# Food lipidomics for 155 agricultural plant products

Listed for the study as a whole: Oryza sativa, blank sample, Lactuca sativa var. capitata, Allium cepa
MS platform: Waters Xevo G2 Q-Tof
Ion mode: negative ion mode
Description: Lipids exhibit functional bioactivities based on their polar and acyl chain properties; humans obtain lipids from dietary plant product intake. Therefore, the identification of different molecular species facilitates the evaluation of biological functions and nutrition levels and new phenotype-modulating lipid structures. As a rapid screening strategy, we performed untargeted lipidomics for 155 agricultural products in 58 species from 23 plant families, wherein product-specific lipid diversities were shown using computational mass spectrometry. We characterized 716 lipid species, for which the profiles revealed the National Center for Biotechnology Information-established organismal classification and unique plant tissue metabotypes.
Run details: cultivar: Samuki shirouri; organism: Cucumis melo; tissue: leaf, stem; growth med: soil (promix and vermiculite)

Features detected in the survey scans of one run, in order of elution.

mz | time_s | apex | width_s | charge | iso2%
137.033 | 456 | 4.2e2 | 2 | - | -
697.492 | 456 | 3.4e2 | 2 | - | -
1451.973 | 456 | 2.0e2 | 2 | - | -
182.837 | 456 | 2.7e2 | 2 | - | -
219.846 | 457 | 5.6e2 | 2 | - | -
134.036 | 457 | 3.3e2 | 6 | - | -
106.040 | 457 | 2.7e2 | 5 | - | -
286.754 | 457 | 1.9e2 | 2 | - | -
142.881 | 457 | 3.7e2 | 1 | - | -
756.422 | 457 | 2.3e2 | 2 | - | -
257.820 | 457 | 2.2e2 | 2 | - | -
721.488 | 457 | 2.2e2 | 2 | - | -
1443.954 | 457 | 2.0e2 | 3 | - | -
199.804 | 458 | 4.6e2 | 3 | - | -
711.465 | 458 | 3.3e2 | 2 | - | -
101.937 | 458 | 2.7e2 | 2 | - | -
1525.154 | 458 | 3.0e2 | 1 | - | -
694.454 | 458 | 7.1e2 | 3 | - | -
672.476 | 458 | 5.2e2 | 7 | 1 | -
951.521 | 458 | 4.0e2 | 2 | - | -
138.022 | 458 | 3.3e2 | 1 | - | -
142.885 | 458 | 2.3e2 | 3 | - | -
219.842 | 459 | 5.7e2 | 5 | - | -
732.446 | 459 | 3.0e2 | 2 | - | -
142.880 | 459 | 3.1e2 | 2 | - | -
1425.990 | 459 | 2.1e2 | 2 | - | -
322.714 | 459 | 5.2e2 | 3 | - | -
800.533 | 459 | 2.1e2 | 2 | - | -
780.445 | 459 | 2.1e2 | 1 | - | -
746.603 | 460 | 2.2e2 | 4 | - | -
257.818 | 460 | 3.1e2 | 4 | - | -
802.558 | 460 | 2.5e2 | 3 | - | -
951.505 | 460 | 2.4e2 | 3 | - | -
537.441 | 460 | 1.9e2 | 3 | - | -
146.964 | 461 | 3.5e2 | 5 | - | -
734.463 | 461 | 3.5e2 | 1 | - | -
697.483 | 461 | 3.3e2 | 3 | - | -
698.494 | 461 | 2.4e2 | 2 | - | -
1443.923 | 461 | 1.9e2 | 2 | - | -
732.464 | 461 | 4.9e2 | 2 | - | -
1424.959 | 461 | 2.8e2 | 2 | - | -
698.478 | 461 | 2.7e2 | 2 | - | -
938.545 | 461 | 4.3e2 | 7 | - | -
951.518 | 462 | 4.2e2 | 2 | - | -
142.884 | 462 | 3.3e2 | 2 | - | -
136.051 | 462 | 2.6e2 | 6 | - | -
121.040 | 462 | 2.6e2 | 3 | - | -
148.050 | 462 | 2.5e2 | 2 | - | -
106.040 | 462 | 2.8e2 | 3 | - | -
732.446 | 462 | 3.2e2 | 3 | - | -
320.715 | 462 | 2.6e2 | 6 | - | -
1421.944 | 462 | 2.0e2 | 1 | - | -
219.846 | 463 | 3.7e2 | 2 | - | -
756.433 | 464 | 4.0e2 | 2 | - | -
322.719 | 464 | 2.6e2 | 2 | - | -
727.410 | 464 | 1.9e2 | 2 | - | -
221.843 | 464 | 3.2e2 | 2 | - | -
694.453 | 464 | 2.6e2 | 2 | - | -
124.052 | 464 | 2.0e2 | 3 | - | -
134.041 | 464 | 2.0e2 | 3 | - | -
970.764 | 465 | 2.0e2 | 2 | - | -
756.441 | 465 | 2.7e2 | 1 | - | -
195.811 | 466 | 6.5e2 | 5 | - | -
159.973 | 466 | 5.1e2 | 1 | - | -
101.934 | 466 | 3.1e2 | 1 | - | -
226.896 | 466 | 2.1e2 | 2 | - | -
144.880 | 466 | 3.1e2 | 3 | - | -
320.717 | 466 | 2.7e2 | 2 | - | -
159.977 | 466 | 2.4e2 | 2 | - | -
107.024 | 466 | 2.3e2 | 6 | - | -
299.198 | 467 | 4.8e2 | 4 | - | -
134.036 | 467 | 3.2e2 | 2 | - | -
219.848 | 467 | 4.3e2 | 4 | - | -
101.931 | 467 | 2.6e2 | 1 | - | -
937.531 | 467 | 6.7e2 | 2 | - | -
137.033 | 467 | 4.8e2 | 2 | - | -
124.045 | 468 | 2.0e2 | 4 | - | -
692.431 | 468 | 3.3e2 | 3 | - | -
124.053 | 468 | 2.2e2 | 8 | - | -
123.060 | 469 | 2.8e2 | 1 | - | -
125.036 | 469 | 2.5e2 | 2 | - | -
145.041 | 469 | 3.8e2 | 2 | - | -
672.477 | 469 | 3.7e2 | 7 | - | -
756.447 | 469 | 3.4e2 | 2 | - | -
221.843 | 469 | 2.8e2 | 1 | - | -
101.935 | 469 | 2.6e2 | 2 | - | -
182.843 | 469 | 1.9e2 | 1 | - | -
195.813 | 470 | 7.3e2 | 2 | - | -
697.478 | 470 | 4.5e2 | 1 | - | -
320.716 | 470 | 2.0e2 | 2 | - | -
694.458 | 470 | 3.7e2 | 2 | - | -
938.536 | 470 | 3.7e2 | 7 | - | -
146.966 | 470 | 3.6e2 | 6 | - | -
535.549 | 470 | 2.6e2 | 5 | - | -
975.822 | 470 | 2.4e2 | 5 | - | -
142.882 | 471 | 4.6e2 | 4 | - | -
754.441 | 471 | 2.8e2 | 2 | - | -
751.641 | 471 | 2.6e2 | 2 | - | -
199.806 | 472 | 6.2e2 | 8 | - | -
144.880 | 472 | 3.2e2 | 3 | - | -
671.468 | 472 | 6.7e2 | 6 | - | -
692.443 | 472 | 3.3e2 | 5 | - | -
939.550 | 473 | 3.6e2 | 3 | - | -
952.524 | 473 | 3.6e2 | 5 | - | -
201.801 | 473 | 2.2e2 | 5 | - | -
219.846 | 474 | 4.6e2 | 6 | - | -
221.842 | 474 | 2.3e2 | 4 | - | -
187.941 | 474 | 2.0e2 | 4 | - | -
299.203 | 474 | 7.5e2 | 8 | - | -
937.537 | 474 | 7.1e2 | 6 | - | -
115.923 | 474 | 2.4e2 | 3 | - | -
243.900 | 475 | 2.4e2 | 3 | - | -
146.968 | 476 | 3.7e2 | 4 | - | -
732.451 | 476 | 2.4e2 | 10 | 1 | 50
300.207 | 477 | 4.6e2 | 2 | - | -
120.059 | 477 | 3.4e2 | 2 | - | -
107.025 | 477 | 3.3e2 | 1 | - | -
101.932 | 477 | 2.8e2 | 2 | - | -
106.040 | 477 | 2.7e2 | 2 | - | -
705.435 | 477 | 2.2e2 | 3 | - | -
695.462 | 477 | 5.2e2 | 4 | - | -
123.056 | 477 | 2.6e2 | 3 | - | -
221.846 | 477 | 2.4e2 | 3 | - | -
939.532 | 478 | 3.2e2 | 3 | - | -
245.946 | 478 | 2.0e2 | 3 | - | -
693.444 | 478 | 4.9e2 | 2 | - | -
146.964 | 478 | 2.2e2 | 4 | - | -
320.718 | 478 | 2.9e2 | 2 | - | -
101.936 | 478 | 2.0e2 | 3 | - | -
322.710 | 478 | 3.7e2 | 2 | - | -
219.842 | 479 | 3.9e2 | 1 | - | -
159.976 | 479 | 3.0e2 | 2 | - | -
734.473 | 479 | 2.7e2 | 2 | - | -
125.036 | 479 | 2.6e2 | 2 | - | -
299.206 | 480 | 5.3e2 | 2 | - | -
199.807 | 480 | 4.3e2 | 3 | - | -
971.798 | 480 | 3.2e2 | 3 | 1 | -
142.882 | 480 | 2.9e2 | 2 | - | -
961.767 | 480 | 2.4e2 | 3 | - | -
755.433 | 480 | 2.2e2 | 2 | - | -
694.451 | 480 | 3.5e2 | 2 | - | -
137.007 | 480 | 2.1e2 | 3 | - | -
144.882 | 480 | 5.0e2 | 6 | - | -
754.435 | 480 | 2.6e2 | 4 | - | -
695.472 | 481 | 5.3e2 | 2 | - | -
697.490 | 481 | 4.4e2 | 4 | - | -
127.051 | 481 | 2.0e2 | 2 | - | -
219.847 | 481 | 4.0e2 | 3 | - | -
124.051 | 481 | 2.8e2 | 2 | - | -
324.718 | 481 | 2.0e2 | 2 | - | -
732.450 | 481 | 2.3e2 | 2 | - | -
142.886 | 481 | 2.2e2 | 2 | - | -
734.454 | 482 | 3.8e2 | 1 | - | -
691.436 | 482 | 5.3e2 | 12 | - | -
134.036 | 482 | 2.1e2 | 2 | - | -
693.449 | 482 | 6.3e2 | 7 | - | -
938.535 | 482 | 4.0e2 | 2 | - | -
1003.844 | 482 | 2.5e2 | 3 | - | -
780.447 | 483 | 2.0e2 | 3 | - | -
160.895 | 483 | 5.4e2 | 1 | - | -
670.453 | 483 | 5.0e2 | 7 | - | -
221.839 | 483 | 3.2e2 | 3 | - | -
159.888 | 483 | 2.0e2 | 1 | - | -
322.719 | 484 | 2.1e2 | 3 | - | -
696.474 | 484 | 2.0e2 | 2 | - | -
938.537 | 484 | 4.2e2 | 3 | - | -
159.974 | 484 | 2.1e2 | 4 | - | -
106.040 | 484 | 3.5e2 | 3 | - | -
691.434 | 485 | 6.1e2 | 2 | - | -
195.814 | 485 | 5.5e2 | 2 | - | -
320.718 | 485 | 3.7e2 | 2 | - | -
121.041 | 485 | 1.9e2 | 5 | - | -
110.037 | 485 | 2.9e2 | 3 | - | -
101.934 | 485 | 2.7e2 | 3 | - | -
137.037 | 485 | 2.0e2 | 2 | - | -
185.912 | 485 | 2.1e2 | 2 | - | -
146.968 | 486 | 3.5e2 | 2 | - | -
134.036 | 486 | 2.5e2 | 3 | - | -
937.526 | 486 | 2.2e2 | 2 | - | -
322.712 | 486 | 2.5e2 | 1 | - | -
112.999 | 486 | 2.0e2 | 3 | - | -
299.202 | 486 | 5.8e2 | 6 | - | -
136.053 | 486 | 2.6e2 | 1 | - | -
692.454 | 486 | 2.6e2 | 4 | - | -
199.808 | 486 | 4.9e2 | 5 | - | -
257.823 | 487 | 2.1e2 | 2 | - | -
219.844 | 487 | 2.9e2 | 2 | - | -
695.468 | 487 | 4.9e2 | 9 | - | -
219.849 | 487 | 4.0e2 | 3 | - | -
144.879 | 487 | 3.9e2 | 2 | - | -
953.510 | 487 | 2.0e2 | 3 | - | -
692.439 | 488 | 2.9e2 | 5 | - | -
136.049 | 488 | 2.1e2 | 2 | - | -
255.821 | 488 | 3.0e2 | 1 | - | -
130.038 | 488 | 2.3e2 | 3 | - | -
146.965 | 488 | 3.3e2 | 1 | - | -
219.845 | 489 | 3.5e2 | 3 | - | -
952.513 | 489 | 2.7e2 | 1 | - | -
182.839 | 489 | 2.1e2 | 1 | - | -
756.444 | 489 | 2.3e2 | 4 | - | -
692.433 | 489 | 2.3e2 | 2 | - | -
121.041 | 490 | 2.3e2 | 1 | - | -
732.447 | 490 | 1.9e2 | 3 | - | -
485.285 | 490 | 3.0e2 | 1 | - | -
136.053 | 490 | 2.6e2 | 1 | - | -
159.976 | 490 | 3.2e2 | 2 | - | -
937.537 | 491 | 5.6e2 | 7 | - | -
322.718 | 491 | 3.3e2 | 2 | - | -
320.718 | 491 | 3.1e2 | 3 | - | -
124.051 | 491 | 2.7e2 | 1 | - | -
299.207 | 492 | 5.6e2 | 3 | - | -
952.513 | 492 | 2.2e2 | 3 | - | -
951.521 | 492 | 3.3e2 | 2 | - | -
187.945 | 492 | 3.2e2 | 3 | - | -
134.038 | 492 | 2.7e2 | 3 | - | -
243.904 | 492 | 2.5e2 | 4 | - | -
123.055 | 492 | 2.1e2 | 2 | - | -
691.441 | 492 | 5.8e2 | 2 | - | -
159.974 | 492 | 2.3e2 | 2 | - | -
146.960 | 492 | 2.0e2 | 4 | - | -
670.463 | 492 | 6.2e2 | 8 | - | -
693.454 | 492 | 6.2e2 | 4 | - | -
142.884 | 493 | 3.9e2 | 7 | - | -
671.461 | 493 | 6.6e2 | 1 | - | -
101.934 | 493 | 3.5e2 | 1 | - | -
199.804 | 493 | 4.4e2 | 2 | - | -
691.429 | 493 | 5.2e2 | 4 | - | -
148.053 | 493 | 2.5e2 | 2 | - | -
697.483 | 494 | 4.8e2 | 3 | - | -
219.849 | 494 | 4.2e2 | 3 | - | -
146.968 | 494 | 2.9e2 | 4 | - | -
221.840 | 494 | 4.1e2 | 2 | - | -
322.719 | 494 | 2.7e2 | 2 | - | -
124.052 | 494 | 2.5e2 | 4 | - | -
130.041 | 494 | 2.1e2 | 2 | - | -
255.819 | 495 | 2.7e2 | 2 | - | -
261.898 | 495 | 2.2e2 | 1 | - | -
162.838 | 495 | 2.2e2 | 2 | - | -
938.547 | 495 | 3.0e2 | 2 | - | -
754.428 | 495 | 2.4e2 | 4 | - | -
219.844 | 496 | 5.2e2 | 2 | - | -
142.881 | 496 | 3.0e2 | 3 | - | -
696.466 | 496 | 2.8e2 | 4 | - | -
243.894 | 496 | 3.0e2 | 4 | - | -
101.933 | 496 | 2.3e2 | 1 | - | -
693.454 | 497 | 5.5e2 | 5 | 1 | -
695.475 | 497 | 3.7e2 | 6 | - | -
671.474 | 497 | 6.8e2 | 2 | - | -
692.432 | 497 | 3.6e2 | 1 | - | -
243.900 | 497 | 3.3e2 | 4 | - | -
199.807 | 497 | 3.3e2 | 3 | - | -
322.717 | 498 | 3.0e2 | 2 | - | -
697.481 | 498 | 2.5e2 | 3 | - | -
124.049 | 498 | 2.3e2 | 2 | - | -
121.041 | 498 | 2.2e2 | 3 | - | -
162.842 | 498 | 2.2e2 | 2 | - | -
732.458 | 498 | 3.4e2 | 3 | - | -
255.820 | 499 | 3.6e2 | 2 | - | -
288.756 | 499 | 2.1e2 | 2 | - | -
216.874 | 499 | 2.3e2 | 2 | - | -
162.069 | 499 | 2.2e2 | 2 | - | -
199.802 | 500 | 3.7e2 | 2 | - | -
199.812 | 500 | 6.2e2 | 2 | - | -
951.520 | 500 | 2.0e2 | 3 | - | -
221.849 | 500 | 2.0e2 | 3 | - | -
671.464 | 500 | 5.8e2 | 1 | - | -
322.714 | 500 | 2.1e2 | 2 | - | -
148.053 | 501 | 3.8e2 | 3 | - | -
695.468 | 501 | 7.2e2 | 4 | - | -
195.813 | 501 | 6.1e2 | 11 | - | -
299.199 | 501 | 5.9e2 | 2 | - | -
951.507 | 502 | 4.1e2 | 1 | 1 | -
320.720 | 502 | 3.6e2 | 4 | - | -
324.709 | 502 | 2.4e2 | 1 | - | -
146.962 | 502 | 2.4e2 | 1 | - | -
106.039 | 502 | 2.3e2 | 4 | - | -
299.204 | 502 | 4.4e2 | 3 | - | -
160.840 | 502 | 2.1e2 | 3 | - | -
670.461 | 503 | 6.7e2 | 5 | - | -
142.881 | 503 | 3.3e2 | 4 | - | -
136.047 | 503 | 2.0e2 | 4 | - | -
938.543 | 503 | 2.0e2 | 1 | - | -
755.424 | 503 | 2.2e2 | 1 | - | -
134.036 | 503 | 2.1e2 | 4 | - | -
734.457 | 503 | 2.0e2 | 1 | - | -
937.543 | 504 | 2.9e2 | 2 | - | -
692.442 | 504 | 2.6e2 | 2 | - | -
243.900 | 505 | 2.8e2 | 2 | - | -
124.048 | 505 | 2.4e2 | 1 | - | -
159.977 | 505 | 2.0e2 | 2 | - | -
142.880 | 505 | 2.8e2 | 2 | - | -
756.439 | 505 | 2.2e2 | 6 | - | -
320.719 | 506 | 3.3e2 | 4 | - | -
754.441 | 506 | 3.1e2 | 3 | - | -
697.490 | 506 | 4.7e2 | 2 | - | -
694.451 | 506 | 4.3e2 | 1 | - | -
144.882 | 506 | 3.9e2 | 8 | - | -
106.041 | 506 | 3.8e2 | 1 | - | -
130.043 | 507 | 2.2e2 | 1 | - | -
137.009 | 507 | 3.1e2 | 3 | - | -
695.464 | 507 | 5.0e2 | 2 | - | -
699.501 | 507 | 2.0e2 | 2 | - | -
123.057 | 508 | 4.1e2 | 2 | - | -
159.973 | 508 | 3.6e2 | 4 | - | -
951.519 | 508 | 2.3e2 | 3 | - | -
693.456 | 508 | 6.3e2 | 5 | - | -
122.033 | 508 | 2.0e2 | 2 | - | -
146.963 | 508 | 3.4e2 | 2 | - | -
142.885 | 508 | 2.2e2 | 3 | - | -
299.194 | 509 | 4.1e2 | 2 | - | -
219.844 | 509 | 3.6e2 | 2 | - | -
672.483 | 509 | 3.2e2 | 2 | - | -
187.941 | 510 | 2.3e2 | 3 | - | -
195.808 | 510 | 4.3e2 | 2 | - | -
937.545 | 510 | 2.8e2 | 2 | 1 | 52
144.879 | 510 | 3.9e2 | 2 | - | -
672.471 | 510 | 3.5e2 | 3 | - | -
130.038 | 510 | 3.4e2 | 2 | - | -
146.967 | 511 | 4.3e2 | 2 | - | -
697.479 | 511 | 2.8e2 | 4 | - | -
195.813 | 511 | 5.7e2 | 1 | - | -
692.436 | 511 | 3.8e2 | 1 | - | -
939.537 | 511 | 2.0e2 | 1 | - | -
694.464 | 512 | 2.7e2 | 2 | - | -
134.034 | 512 | 2.0e2 | 3 | - | -
195.810 | 512 | 6.3e2 | 3 | - | -
322.716 | 512 | 3.2e2 | 2 | - | -
937.550 | 512 | 5.2e2 | 4 | - | -
124.055 | 512 | 2.0e2 | 2 | - | -
199.808 | 513 | 4.1e2 | 2 | - | -
300.203 | 513 | 3.2e2 | 1 | - | -
938.526 | 513 | 3.0e2 | 2 | - | -
756.453 | 513 | 2.6e2 | 3 | - | -
734.461 | 513 | 2.5e2 | 3 | 1 | -
144.882 | 514 | 3.9e2 | 5 | - | -
142.879 | 514 | 2.6e2 | 2 | - | -
144.921 | 514 | 2.4e2 | 2 | - | -
670.456 | 514 | 5.6e2 | 7 | - | -
219.849 | 514 | 3.2e2 | 3 | - | -
696.469 | 514 | 2.3e2 | 5 | - | -
219.845 | 515 | 4.1e2 | 4 | - | -
324.716 | 515 | 2.1e2 | 2 | - | -
195.813 | 515 | 5.7e2 | 2 | - | -
672.477 | 515 | 3.0e2 | 7 | - | -
159.977 | 515 | 2.9e2 | 2 | - | -
672.461 | 515 | 2.4e2 | 3 | - | -
756.441 | 515 | 2.2e2 | 3 | - | -
136.053 | 516 | 2.2e2 | 2 | - | -
938.548 | 516 | 2.4e2 | 3 | - | -
697.482 | 516 | 5.6e2 | 3 | 1 | -
106.040 | 516 | 2.4e2 | 2 | - | -
255.818 | 517 | 2.5e2 | 5 | - | -
754.444 | 517 | 2.3e2 | 3 | - | -
695.465 | 518 | 6.9e2 | 4 | 1 | -
691.431 | 518 | 5.2e2 | 8 | 1 | -
199.805 | 518 | 4.7e2 | 3 | - | -
148.050 | 518 | 2.0e2 | 4 | - | -
197.807 | 518 | 6.2e2 | 4 | - | -
162.838 | 518 | 2.8e2 | 1 | - | -
221.842 | 518 | 4.1e2 | 6 | - | -
939.541 | 518 | 2.1e2 | 3 | 1 | -
320.709 | 519 | 2.7e2 | 2 | - | -
134.038 | 519 | 2.4e2 | 2 | - | -
816.683 | 519 | 2.4e2 | 4 | - | -
231.932 | 519 | 2.1e2 | 1 | - | -
144.879 | 519 | 5.3e2 | 2 | - | -
257.821 | 519 | 2.5e2 | 3 | - | -
324.720 | 519 | 2.3e2 | 1 | - | -
322.714 | 519 | 2.1e2 | 2 | - | -
732.452 | 519 | 2.0e2 | 1 | - | -
954.524 | 519 | 2.0e2 | 3 | - | -
219.846 | 520 | 6.0e2 | 4 | - | -
255.826 | 520 | 3.4e2 | 1 | - | -
201.955 | 520 | 2.2e2 | 4 | - | -
697.485 | 520 | 4.2e2 | 1 | 1 | -
951.537 | 520 | 3.7e2 | 3 | - | -
137.022 | 520 | 2.0e2 | 2 | - | -
696.473 | 520 | 2.6e2 | 2 | - | -
221.847 | 521 | 4.3e2 | 2 | - | -
142.885 | 521 | 2.6e2 | 3 | - | -
939.532 | 521 | 2.2e2 | 2 | - | -
733.458 | 521 | 2.5e2 | 2 | - | -
927.511 | 521 | 2.1e2 | 3 | - | -
819.531 | 521 | 2.1e2 | 3 | - | -
159.975 | 521 | 2.0e2 | 1 | - | -
146.965 | 521 | 5.7e2 | 6 | - | -
754.435 | 521 | 3.4e2 | 3 | - | -
1002.774 | 521 | 2.4e2 | 5 | - | -
322.719 | 522 | 3.4e2 | 2 | - | -
199.806 | 522 | 4.2e2 | 2 | - | -
123.052 | 522 | 3.0e2 | 2 | - | -
758.473 | 522 | 2.5e2 | 2 | - | -
937.539 | 522 | 5.7e2 | 6 | 1 | -
695.465 | 522 | 6.5e2 | 3 | - | -
142.883 | 522 | 4.2e2 | 6 | - | -
672.468 | 522 | 3.2e2 | 6 | - | -
692.439 | 522 | 2.4e2 | 3 | - | -
951.517 | 523 | 5.6e2 | 2 | - | -
756.447 | 523 | 3.8e2 | 1 | - | -
123.057 | 523 | 3.6e2 | 2 | - | -
